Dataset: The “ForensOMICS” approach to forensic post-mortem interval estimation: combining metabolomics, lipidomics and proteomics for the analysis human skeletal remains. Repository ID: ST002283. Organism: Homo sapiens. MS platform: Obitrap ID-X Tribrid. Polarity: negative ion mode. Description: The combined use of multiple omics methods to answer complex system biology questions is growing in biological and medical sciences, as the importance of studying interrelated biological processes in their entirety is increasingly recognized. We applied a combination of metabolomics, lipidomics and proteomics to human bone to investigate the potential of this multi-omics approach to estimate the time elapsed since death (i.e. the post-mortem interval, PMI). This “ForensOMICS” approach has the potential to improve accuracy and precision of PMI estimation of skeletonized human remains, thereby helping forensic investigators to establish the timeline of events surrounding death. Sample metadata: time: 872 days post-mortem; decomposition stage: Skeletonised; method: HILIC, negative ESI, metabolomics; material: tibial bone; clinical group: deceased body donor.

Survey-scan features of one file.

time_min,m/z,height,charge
4.50,711.550,4.9e4,-
4.51,694.560,5.5e4,-
4.51,808.537,4.2e4,1
4.52,539.466,3.8e4,-
4.55,503.409,8.0e4,-
4.56,536.503,2.5e5,1
4.56,565.481,1.6e5,1
4.56,562.409,1.3e5,-
4.56,910.757,7.4e4,-
4.56,1155.969,7.1e4,-
4.57,849.430,6.2e4,1
4.57,561.450,5.3e4,1
4.57,657.504,4.4e4,1
4.58,713.456,1.8e5,-
4.58,781.443,1.0e5,1
4.58,697.434,4.7e4,-
4.58,635.440,4.5e4,-
4.58,552.381,4.5e4,1
4.59,579.399,5.2e4,1
4.60,563.412,4.1e4,1
4.61,876.617,7.4e4,1
4.61,1156.974,6.8e4,1
4.61,785.667,5.4e4,-
4.61,1031.880,4.3e4,-
4.62,762.532,8.2e4,1
4.62,691.474,7.5e4,1
4.62,1023.840,5.6e4,1
4.62,887.645,5.5e4,1
4.62,706.561,4.0e4,-
4.63,593.403,1.1e5,1
4.63,909.754,9.4e4,-
4.63,649.500,6.0e4,1
4.63,1135.703,4.2e4,1
4.64,499.399,7.5e4,1
4.66,624.519,2.2e5,-
4.66,614.489,1.6e5,1
4.66,641.509,1.6e5,1
4.66,505.330,1.4e5,1
4.66,739.499,5.1e4,1
4.67,509.430,1.5e5,1
